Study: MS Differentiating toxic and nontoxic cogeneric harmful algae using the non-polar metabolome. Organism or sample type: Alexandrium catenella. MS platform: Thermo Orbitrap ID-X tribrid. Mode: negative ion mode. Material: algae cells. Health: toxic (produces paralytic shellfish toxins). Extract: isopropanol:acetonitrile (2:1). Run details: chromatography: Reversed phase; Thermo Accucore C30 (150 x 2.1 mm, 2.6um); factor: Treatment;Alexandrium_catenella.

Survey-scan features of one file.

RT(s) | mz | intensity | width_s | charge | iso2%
164 | 689.466 | 1.5e5 | 4 | - | -
164 | 817.523 | 1.4e5 | 2 | - | -
164 | 669.412 | 1.4e5 | 2 | - | -
164 | 870.509 | 1.2e5 | 4 | - | -
164 | 667.397 | 1.2e5 | 2 | - | -
164 | 684.506 | 1.2e5 | 3 | - | -
165 | 785.452 | 3.1e5 | 5 | 1 | -
165 | 699.423 | 3.0e5 | 4 | - | -
165 | 675.432 | 1.2e5 | 5 | - | -
166 | 1173.762 | 5.5e5 | 4 | 1 | -
166 | 804.925 | 3.7e5 | 4 | - | -
166 | 818.083 | 3.2e5 | 4 | - | -
166 | 367.264 | 2.4e5 | 6 | - | -
166 | 824.312 | 2.0e5 | 4 | - | -
166 | 819.097 | 1.7e5 | 4 | - | -
166 | 798.912 | 1.6e5 | 5 | - | -
167 | 765.445 | 3.4e5 | 4 | - | -
167 | 202.993 | 2.3e5 | 3 | - | -
167 | 1069.536 | 2.2e5 | 6 | - | -
167 | 805.916 | 2.1e5 | 3 | - | -
167 | 1723.010 | 2.0e5 | 3 | 1 | -
167 | 509.277 | 1.9e5 | 3 | - | -
167 | 273.187 | 1.5e5 | 3 | - | -
167 | 1850.268 | 1.4e5 | 13 | - | -
167 | 843.548 | 1.1e5 | 4 | - | -
167 | 857.506 | 4.1e5 | 4 | 1 | -
167 | 1628.060 | 1.8e5 | 5 | - | -
167 | 1645.921 | 1.6e5 | 4 | 1 | -
167 | 671.428 | 1.4e5 | 4 | - | -
167 | 1567.903 | 1.0e5 | 3 | - | -
168 | 623.452 | 5.1e5 | 3 | 1 | -
168 | 457.402 | 2.0e5 | 4 | - | -
168 | 698.521 | 1.6e5 | 4 | - | -
168 | 682.526 | 4.5e5 | 5 | 1 | -
168 | 869.563 | 2.9e5 | 3 | 1 | -
168 | 923.447 | 2.1e5 | 4 | - | -
168 | 1692.993 | 1.8e5 | 2 | - | -
168 | 838.547 | 1.7e5 | 2 | - | -
168 | 955.541 | 1.6e5 | 5 | - | -
169 | 839.459 | 4.2e5 | 3 | 1 | -
169 | 541.412 | 3.3e5 | 3 | 1 | -
169 | 866.470 | 2.2e5 | 5 | - | -
169 | 715.418 | 2.2e5 | 3 | - | -
169 | 913.585 | 1.1e5 | 2 | - | -
169 | 666.495 | 2.9e5 | 4 | 1 | -
169 | 1000.674 | 2.6e5 | 3 | - | -
169 | 683.474 | 1.1e5 | 4 | - | -
169 | 673.407 | 1.0e5 | 8 | - | -
169 | 523.474 | 1.0e5 | 2 | - | -
170 | 744.527 | 3.3e5 | 2 | - | -
170 | 904.580 | 2.4e5 | 2 | 1 | -
170 | 634.472 | 2.2e5 | 3 | - | -
170 | 645.422 | 2.1e5 | 4 | - | -
171 | 1161.590 | 2.6e5 | 4 | 1 | -
171 | 641.417 | 2.2e5 | 4 | - | -
171 | 586.384 | 2.4e5 | 6 | - | -
171 | 594.550 | 2.4e5 | 6 | - | -
171 | 994.578 | 1.6e5 | 5 | - | -
172 | 173.435 | 3.8e5 | 12 | - | -
172 | 460.331 | 1.6e5 | 9 | - | -
172 | 582.642 | 1.3e5 | 3 | - | -
172 | 189.100 | 1.1e5 | 3 | - | -
172 | 1582.966 | 4.6e5 | 4 | 1 | -
172 | 1117.542 | 3.1e5 | 6 | - | -
172 | 1012.672 | 1.2e5 | 3 | - | -
173 | 803.451 | 5.3e5 | 6 | 1 | 47
173 | 1272.866 | 2.9e5 | 3 | 1 | -
173 | 958.548 | 2.3e5 | 5 | 1 | -
173 | 762.516 | 5.1e5 | 5 | 1 | -
173 | 911.499 | 4.6e5 | 4 | 1 | -
173 | 173.436 | 4.3e5 | 3 | - | -
173 | 1248.905 | 4.1e5 | 4 | 1 | 45
173 | 443.248 | 3.3e5 | 4 | - | -
173 | 842.514 | 2.6e5 | 5 | - | -
173 | 1726.040 | 2.5e5 | 5 | 1 | -
173 | 767.475 | 2.0e5 | 5 | - | -
173 | 690.371 | 1.8e5 | 6 | - | -
173 | 598.406 | 1.6e5 | 5 | - | -
174 | 680.510 | 4.8e5 | 9 | - | -
174 | 459.327 | 4.4e5 | 9 | - | -
174 | 1015.564 | 4.2e5 | 4 | 1 | -
174 | 655.388 | 4.0e5 | 3 | - | -
174 | 580.339 | 3.9e5 | 3 | - | -
174 | 1225.961 | 3.8e5 | 3 | 1 | -
174 | 732.527 | 2.4e5 | 3 | - | -
174 | 723.436 | 1.8e5 | 6 | - | -
174 | 527.396 | 1.7e5 | 3 | - | -
174 | 703.456 | 5.7e5 | 4 | 1 | 36
174 | 1118.546 | 2.5e5 | 6 | 1 | -
174 | 505.333 | 2.4e5 | 8 | 1 | -
174 | 861.483 | 1.9e5 | 4 | 1 | -
174 | 658.433 | 1.9e5 | 6 | - | -
174 | 763.479 | 1.6e5 | 8 | - | -
174 | 831.472 | 1.3e5 | 6 | - | -
175 | 868.514 | 2.6e5 | 4 | 1 | -
175 | 1529.934 | 2.3e5 | 2 | 1 | -
175 | 239.060 | 2.0e5 | 3 | - | -
175 | 950.601 | 1.9e5 | 3 | 1 | -
175 | 231.932 | 1.9e5 | 8 | - | -
175 | 906.595 | 1.6e5 | 4 | - | -
175 | 787.513 | 1.6e5 | 3 | - | -
175 | 747.484 | 1.1e5 | 3 | - | -
175 | 625.385 | 5.1e5 | 5 | 1 | -
175 | 1720.019 | 4.8e5 | 4 | 1 | 55
175 | 637.386 | 4.7e5 | 4 | 1 | -
175 | 958.823 | 3.4e5 | 2 | 1 | -
175 | 811.489 | 3.1e5 | 4 | 1 | -
175 | 639.447 | 2.4e5 | 3 | 1 | -
175 | 927.533 | 2.3e5 | 3 | 1 | -
175 | 462.359 | 2.2e5 | 6 | - | -
175 | 197.808 | 2.2e5 | 2 | - | -
175 | 195.811 | 1.7e5 | 2 | - | -
175 | 487.395 | 1.3e5 | 4 | - | -
176 | 924.642 | 2.3e5 | 4 | - | -
176 | 491.342 | 1.2e5 | 4 | - | -
176 | 473.005 | 1.0e5 | 4 | - | -
176 | 437.023 | 8.6e4 | 6 | - | -
177 | 772.491 | 3.8e5 | 3 | 1 | -
177 | 299.099 | 2.4e5 | 6 | - | -
177 | 999.536 | 1.9e5 | 3 | - | -
177 | 405.017 | 1.2e5 | 6 | - | -
177 | 527.353 | 3.1e5 | 3 | 1 | -
177 | 355.285 | 2.2e5 | 3 | - | -
177 | 829.439 | 2.1e5 | 3 | 1 | -
177 | 794.489 | 1.9e5 | 3 | 1 | -
177 | 1099.568 | 1.8e5 | 3 | 1 | -
177 | 711.423 | 1.3e5 | 4 | 1 | -
177 | 1162.919 | 1.3e5 | 4 | - | -
177 | 323.013 | 1.2e5 | 6 | - | -
177 | 453.359 | 9.5e4 | 4 | - | -
177 | 1002.689 | 9.0e4 | 3 | - | -
178 | 764.532 | 4.4e5 | 3 | 1 | -
178 | 876.585 | 4.0e5 | 4 | - | -
178 | 403.346 | 3.2e5 | 3 | - | -
178 | 465.432 | 2.8e5 | 4 | 1 | -
178 | 781.752 | 2.6e5 | 3 | 1 | -
178 | 159.975 | 2.3e5 | 3 | - | -
178 | 345.104 | 1.8e5 | 4 | - | -
178 | 1262.913 | 1.6e5 | 4 | - | -
178 | 770.542 | 1.6e5 | 3 | 1 | -
178 | 670.482 | 1.5e5 | 3 | - | -
178 | 373.010 | 1.4e5 | 4 | - | -
178 | 778.457 | 1.3e5 | 3 | 1 | -
178 | 291.008 | 1.2e5 | 4 | - | -
178 | 241.011 | 1.2e5 | 2 | - | -
178 | 355.019 | 1.1e5 | 4 | - | -
178 | 308.998 | 1.1e5 | 6 | - | -
178 | 667.479 | 1.0e5 | 8 | - | -
178 | 405.343 | 9.9e4 | 2 | - | -
178 | 204.989 | 9.9e4 | 4 | - | -
178 | 505.011 | 9.7e4 | 4 | - | -
178 | 463.023 | 9.5e4 | 3 | - | -
178 | 469.030 | 9.2e4 | 3 | - | -
178 | 965.632 | 9.0e4 | 3 | - | -
178 | 746.413 | 9.0e4 | 4 | - | -
178 | 335.013 | 8.7e4 | 5 | - | -
178 | 789.495 | 4.3e5 | 7 | - | -
178 | 1255.670 | 3.3e5 | 3 | 1 | 33
178 | 1212.916 | 2.1e5 | 15 | - | -
178 | 853.579 | 2.1e5 | 3 | 1 | -
178 | 481.363 | 2.0e5 | 2 | - | -
178 | 681.514 | 1.9e5 | 8 | - | -
178 | 850.568 | 1.5e5 | 3 | - | -
178 | 827.496 | 1.5e5 | 3 | 1 | -
178 | 1556.952 | 1.2e5 | 2 | - | -
178 | 677.434 | 1.1e5 | 3 | - | -
179 | 867.493 | 3.3e5 | 3 | 1 | -
179 | 664.479 | 3.0e5 | 4 | 1 | -
179 | 873.709 | 1.7e5 | 3 | 1 | -
179 | 667.396 | 1.4e5 | 3 | - | -
179 | 391.001 | 9.6e4 | 4 | - | -
179 | 696.505 | 2.6e5 | 3 | 1 | -
179 | 495.443 | 1.4e5 | 4 | - | -
180 | 856.485 | 2.9e5 | 4 | 1 | -
180 | 1587.981 | 1.9e5 | 2 | 1 | -
180 | 301.217 | 1.6e5 | 3 | - | -
180 | 1701.983 | 1.2e5 | 3 | 1 | -
180 | 793.490 | 3.0e5 | 4 | 1 | -
180 | 828.518 | 2.9e5 | 3 | 1 | -
180 | 832.615 | 1.5e5 | 4 | - | -
180 | 939.421 | 1.4e5 | 2 | - | -
180 | 846.461 | 1.4e5 | 4 | - | -
180 | 346.177 | 1.4e5 | 4 | - | -
180 | 1000.556 | 1.3e5 | 9 | - | -
180 | 170.833 | 1.1e5 | 4 | - | -
180 | 826.293 | 1.0e5 | 2 | - | -
180 | 853.017 | 1.0e5 | 3 | - | -
180 | 862.594 | 1.0e5 | 7 | - | -
180 | 1265.983 | 9.1e4 | 11 | - | -
180 | 721.526 | 8.9e4 | 5 | - | -
181 | 618.458 | 3.8e5 | 4 | 1 | -
181 | 1631.982 | 2.2e5 | 3 | 1 | -
181 | 865.491 | 1.9e5 | 4 | 1 | -
181 | 826.534 | 1.9e5 | 3 | - | -
181 | 1005.502 | 1.9e5 | 5 | - | -
181 | 956.329 | 1.5e5 | 2 | - | -
181 | 1020.637 | 1.1e5 | 4 | - | -
181 | 702.443 | 1.1e5 | 3 | - | -
181 | 954.332 | 1.1e5 | 3 | - | -
181 | 847.477 | 1.1e5 | 4 | - | -
181 | 793.475 | 1.0e5 | 3 | - | -
181 | 168.836 | 8.8e4 | 3 | - | -
182 | 173.435 | 2.9e5 | 4 | - | -
182 | 941.516 | 2.7e5 | 3 | - | -
182 | 790.498 | 1.9e5 | 8 | - | -
182 | 796.559 | 1.5e5 | 4 | - | -
182 | 461.343 | 1.5e5 | 3 | - | -
182 | 535.474 | 1.0e5 | 4 | - | -
182 | 517.267 | 2.8e5 | 3 | - | -
182 | 1675.974 | 2.8e5 | 3 | 1 | 52
182 | 773.500 | 2.2e5 | 4 | 1 | -
182 | 851.495 | 2.1e5 | 3 | 1 | -
182 | 1771.115 | 1.3e5 | 2 | 1 | -
182 | 1312.910 | 1.3e5 | 8 | - | -
183 | 1398.959 | 5.6e5 | 3 | 1 | -
183 | 689.463 | 5.0e5 | 4 | 1 | -
183 | 1475.912 | 3.5e5 | 3 | 1 | -
183 | 1051.256 | 2.5e5 | 4 | - | -
183 | 741.453 | 2.1e5 | 3 | - | -
183 | 1018.640 | 2.0e5 | 6 | 1 | -
183 | 201.802 | 1.2e5 | 3 | - | -
183 | 1870.135 | 1.0e5 | 2 | - | -
183 | 358.994 | 9.2e4 | 11 | - | -
183 | 1005.580 | 5.2e5 | 4 | 1 | 31
183 | 1342.921 | 2.1e5 | 3 | 1 | -
183 | 1669.071 | 1.4e5 | 2 | 1 | 96
183 | 643.388 | 1.1e5 | 4 | - | -
183 | 1006.506 | 1.1e5 | 4 | - | -
183 | 539.481 | 1.0e5 | 5 | - | -
183 | 704.387 | 9.6e4 | 2 | - | -
184 | 805.439 | 2.9e5 | 4 | - | -
184 | 785.485 | 1.2e5 | 4 | 1 | -
184 | 672.449 | 1.1e5 | 5 | - | -
184 | 823.569 | 9.4e4 | 3 | - | -
184 | 1583.033 | 9.0e4 | 2 | - | -
184 | 802.548 | 3.0e5 | 3 | 1 | -
184 | 764.436 | 1.8e5 | 3 | 1 | 30
184 | 231.932 | 1.6e5 | 4 | - | -
184 | 837.585 | 1.4e5 | 3 | 1 | -
184 | 842.564 | 1.4e5 | 2 | - | -
184 | 982.663 | 1.3e5 | 9 | 1 | -
184 | 697.490 | 1.3e5 | 4 | - | -
184 | 481.013 | 9.8e4 | 4 | - | -
184 | 924.643 | 9.7e4 | 3 | - | -
185 | 792.473 | 3.2e5 | 3 | 1 | -
185 | 926.658 | 1.7e5 | 4 | 1 | -
185 | 1438.994 | 1.5e5 | 2 | 1 | -
185 | 259.002 | 1.4e5 | 11 | - | -
185 | 159.975 | 1.3e5 | 3 | - | -
185 | 673.409 | 9.3e4 | 3 | - | -
185 | 668.466 | 3.0e5 | 2 | - | -
185 | 663.401 | 2.7e5 | 2 | - | -
185 | 814.530 | 2.1e5 | 3 | - | -
185 | 704.496 | 1.7e5 | 4 | 1 | -
185 | 1016.550 | 1.5e5 | 4 | - | -
185 | 860.507 | 1.4e5 | 2 | - | -
185 | 1449.090 | 1.4e5 | 3 | - | -
185 | 804.481 | 1.3e5 | 2 | - | -
185 | 1062.926 | 1.3e5 | 20 | - | -
185 | 736.514 | 1.3e5 | 3 | - | -
185 | 979.544 | 1.2e5 | 2 | 1 | -
185 | 487.020 | 1.1e5 | 18 | - | -
185 | 1112.923 | 8.8e4 | 9 | - | -
186 | 760.454 | 4.9e5 | 4 | 1 | -
186 | 648.484 | 2.4e5 | 3 | - | -
186 | 283.265 | 1.9e5 | 4 | - | -
186 | 502.355 | 1.6e5 | 3 | - | -
186 | 695.428 | 1.5e5 | 3 | - | -
186 | 192.989 | 1.2e5 | 14 | - | -
186 | 832.476 | 1.2e5 | 4 | - | -
186 | 367.241 | 1.2e5 | 3 | - | -
186 | 1687.090 | 1.1e5 | 4 | - | -
186 | 805.484 | 1.1e5 | 4 | - | -
186 | 1580.137 | 1.1e5 | 2 | - | -
186 | 479.090 | 9.9e4 | 3 | - | -
186 | 672.498 | 9.5e4 | 3 | - | -
186 | 213.015 | 9.3e4 | 4 | - | -
187 | 1400.975 | 3.3e5 | 5 | 1 | 52
187 | 858.501 | 2.7e5 | 4 | - | -
187 | 795.506 | 1.5e5 | 3 | 1 | -
187 | 1578.131 | 1.4e5 | 3 | - | -
187 | 700.492 | 1.4e5 | 6 | 1 | -
187 | 744.460 | 1.3e5 | 3 | 1 | -
187 | 337.029 | 9.6e4 | 12 | - | -
187 | 1253.773 | 2.6e5 | 4 | 1 | 35
187 | 788.486 | 2.3e5 | 4 | - | -
187 | 644.474 | 1.8e5 | 6 | 1 | -
187 | 708.542 | 1.6e5 | 3 | 1 | -
187 | 1587.061 | 1.6e5 | 2 | 1 | -
187 | 674.428 | 1.4e5 | 3 | - | -
187 | 776.486 | 1.3e5 | 4 | - | -
187 | 1592.014 | 1.0e5 | 3 | - | -
187 | 515.016 | 9.3e4 | 4 | - | -
188 | 896.517 | 1.6e5 | 4 | 1 | -
188 | 750.514 | 1.4e5 | 4 | - | -
188 | 941.505 | 1.3e5 | 3 | - | -
188 | 848.502 | 1.3e5 | 6 | - | -
188 | 867.507 | 1.2e5 | 3 | - | -
188 | 991.502 | 9.3e4 | 2 | - | -
188 | 1707.016 | 8.8e4 | 3 | - | -
188 | 370.994 | 8.7e4 | 4 | - | -
188 | 669.452 | 8.7e4 | 3 | - | -
188 | 944.572 | 1.4e5 | 5 | - | -
189 | 853.511 | 2.9e5 | 4 | 1 | -
189 | 741.471 | 1.4e5 | 3 | 1 | -
189 | 405.017 | 1.0e5 | 14 | - | -
189 | 433.012 | 9.2e4 | 24 | - | -
189 | 696.542 | 5.3e5 | 6 | 1 | -
189 | 455.354 | 2.7e5 | 3 | - | -
189 | 1609.998 | 2.3e5 | 3 | 1 | 59
189 | 869.505 | 1.4e5 | 4 | - | -
189 | 538.376 | 1.1e5 | 3 | - | -
189 | 847.497 | 1.1e5 | 5 | - | -
189 | 920.647 | 1.0e5 | 4 | - | -
189 | 598.432 | 1.0e5 | 6 | - | -
189 | 703.464 | 9.1e4 | 3 | - | -
190 | 1055.595 | 4.8e5 | 4 | 1 | 32
190 | 1559.981 | 4.2e5 | 3 | 1 | 44
190 | 939.530 | 3.8e5 | 4 | 1 | -
190 | 680.511 | 3.7e5 | 4 | 1 | -
190 | 1253.825 | 1.9e5 | 2 | 1 | -
190 | 776.553 | 1.4e5 | 3 | 1 | -
190 | 861.548 | 1.4e5 | 3 | - | -
190 | 724.573 | 1.1e5 | 3 | - | -
190 | 469.030 | 1.1e5 | 14 | - | -
190 | 686.477 | 1.0e5 | 3 | - | -
190 | 463.022 | 9.1e4 | 5 | - | -
190 | 1595.056 | 8.7e4 | 2 | 1 | -
190 | 826.569 | 8.7e4 | 3 | - | -
190 | 409.311 | 5.4e5 | 3 | 1 | -
190 | 766.476 | 4.6e5 | 3 | - | -
190 | 863.498 | 3.2e5 | 4 | 1 | -
190 | 692.421 | 3.2e5 | 3 | - | -
190 | 879.503 | 3.1e5 | 4 | 1 | -
190 | 673.468 | 1.9e5 | 4 | 1 | -
190 | 1413.695 | 1.9e5 | 3 | 1 | -
190 | 881.470 | 1.7e5 | 3 | 1 | -
190 | 1577.959 | 1.3e5 | 2 | - | -
190 | 639.382 | 1.2e5 | 3 | - | -
190 | 694.490 | 1.2e5 | 4 | - | -
190 | 816.517 | 9.0e4 | 3 | - | -
190 | 593.515 | 8.8e4 | 3 | - | -
190 | 513.020 | 8.6e4 | 4 | - | -
191 | 831.455 | 5.0e5 | 3 | 1 | -
191 | 955.564 | 3.8e5 | 3 | 1 | -
191 | 635.464 | 3.0e5 | 4 | 1 | -
191 | 711.505 | 2.5e5 | 3 | 1 | -
191 | 1527.942 | 2.3e5 | 2 | 1 | -
191 | 299.099 | 2.3e5 | 6 | - | -
191 | 1009.588 | 1.9e5 | 4 | 1 | -
191 | 293.176 | 1.6e5 | 4 | - | -
191 | 231.932 | 1.6e5 | 3 | - | -
191 | 1117.617 | 1.6e5 | 4 | 1 | -
191 | 985.519 | 1.5e5 | 2 | - | -
191 | 437.023 | 1.4e5 | 13 | - | -
191 | 662.500 | 1.4e5 | 4 | - | -
191 | 728.459 | 1.1e5 | 3 | - | -
191 | 769.464 | 9.9e4 | 4 | - | -
191 | 791.495 | 9.4e4 | 3 | - | -
191 | 1143.633 | 5.1e5 | 4 | 1 | 26
191 | 666.495 | 2.2e5 | 3 | 1 | -
191 | 807.482 | 1.9e5 | 2 | - | -
191 | 485.433 | 1.7e5 | 4 | - | -
191 | 1535.983 | 1.6e5 | 2 | 1 | -
191 | 887.532 | 1.1e5 | 2 | - | -
191 | 793.451 | 9.8e4 | 3 | - | -
191 | 914.579 | 9.6e4 | 4 | 1 | -
191 | 465.018 | 8.9e4 | 6 | - | -
192 | 574.451 | 3.2e5 | 4 | - | -
192 | 885.499 | 2.9e5 | 3 | 1 | -
192 | 239.060 | 1.7e5 | 5 | - | -
192 | 874.605 | 1.4e5 | 9 | 1 | -
193 | 1635.064 | 3.4e5 | 3 | 1 | 55
193 | 1689.109 | 1.7e5 | 2 | 1 | -
193 | 800.486 | 1.1e5 | 4 | 1 | -
193 | 858.574 | 9.4e4 | 6 | - | -
193 | 313.079 | 8.6e4 | 3 | - | -
194 | 1065.271 | 2.9e5 | 3 | 1 | -
194 | 459.327 | 5.5e5 | 4 | 1 | -
194 | 906.567 | 4.4e5 | 4 | 1 | 29
194 | 505.333 | 2.3e5 | 4 | - | -
194 | 857.564 | 1.3e5 | 2 | - | -
194 | 856.573 | 1.2e5 | 2 | - | -
194 | 1803.163 | 1.2e5 | 3 | 1 | -
195 | 1490.075 | 2.1e5 | 3 | 1 | 64
195 | 837.516 | 1.9e5 | 4 | 1 | -
195 | 772.558 | 1.6e5 | 4 | - | -
195 | 565.520 | 1.0e5 | 4 | - | -
195 | 833.553 | 2.3e5 | 7 | 1 | -
195 | 743.510 | 1.7e5 | 3 | - | -
195 | 819.538 | 1.6e5 | 2 | 1 | -
195 | 856.558 | 9.2e4 | 5 | - | -
196 | 1390.043 | 3.1e5 | 4 | - | -
196 | 625.516 | 1.1e5 | 10 | 1 | -
197 | 1416.041 | 1.0e5 | 3 | - | -
198 | 772.491 | 2.4e5 | 5 | - | -
198 | 756.528 | 2.4e5 | 4 | 1 | 25
198 | 173.436 | 2.0e5 | 11 | - | -
198 | 809.963 | 1.4e5 | 5 | - | -
198 | 823.244 | 1.4e5 | 5 | - | -
